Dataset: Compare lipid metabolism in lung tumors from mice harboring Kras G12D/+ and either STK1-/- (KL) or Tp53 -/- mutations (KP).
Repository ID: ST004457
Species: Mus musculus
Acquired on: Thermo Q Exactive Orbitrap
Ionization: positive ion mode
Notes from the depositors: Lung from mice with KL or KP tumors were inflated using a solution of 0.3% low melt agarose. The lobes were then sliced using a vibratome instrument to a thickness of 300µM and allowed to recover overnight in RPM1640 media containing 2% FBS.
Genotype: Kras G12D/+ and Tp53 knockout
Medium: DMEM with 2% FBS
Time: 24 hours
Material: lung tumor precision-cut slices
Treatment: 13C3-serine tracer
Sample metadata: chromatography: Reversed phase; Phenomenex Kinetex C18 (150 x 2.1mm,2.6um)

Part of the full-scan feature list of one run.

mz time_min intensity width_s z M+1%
849.695 8.73 1.2e6 5 1 58
825.695 8.73 1.2e6 6 1 53
905.757 8.73 8.4e5 5 1 63
973.726 8.73 7.3e5 5 1 72
607.497 8.73 7.2e5 5 1 39
700.453 8.74 1.7e6 5 1 39
899.710 8.74 1.1e6 6 1 62
688.454 8.75 9.8e5 7 1 36
852.536 8.75 1.1e6 6 1 48
530.358 8.76 4.6e6 5 1 28
565.400 8.76 3.4e6 6 1 29
830.554 8.77 3.5e6 6 1 44
530.420 8.77 1.1e6 6 1 40
705.555 8.77 7.1e5 8 1 47
714.470 8.78 9.2e5 7 1 45
542.412 8.79 1.1e6 5 - -
734.569 8.79 6.9e5 4 1 40
538.387 8.80 2.8e6 5 1 31
788.544 8.80 8.1e5 16 1 44
510.391 8.82 6.8e6 5 1 32
576.402 8.82 1.4e6 5 1 34
532.374 8.82 7.1e5 7 1 29
699.497 8.86 2.3e6 5 1 34
501.371 8.88 2.1e6 5 1 30
931.652 8.89 3.0e6 4 1 47
828.539 8.90 1.4e6 14 1 47
506.421 8.93 1.5e6 7 1 34
594.413 8.96 1.2e6 6 1 33
793.628 8.98 8.2e6 5 1 49
706.502 9.04 8.7e5 8 1 40
925.521 9.09 1.7e6 5 1 46
947.503 9.09 9.9e5 5 1 45
655.585 9.15 3.0e6 4 1 42
539.392 9.15 8.9e5 8 1 33
793.569 9.18 1.0e6 16 1 38
755.560 9.19 1.2e6 5 1 45
760.515 9.19 8.6e5 6 1 50
608.392 9.21 9.0e5 9 1 37
532.436 9.25 2.9e6 6 1 36
656.405 9.26 9.0e5 5 1 31
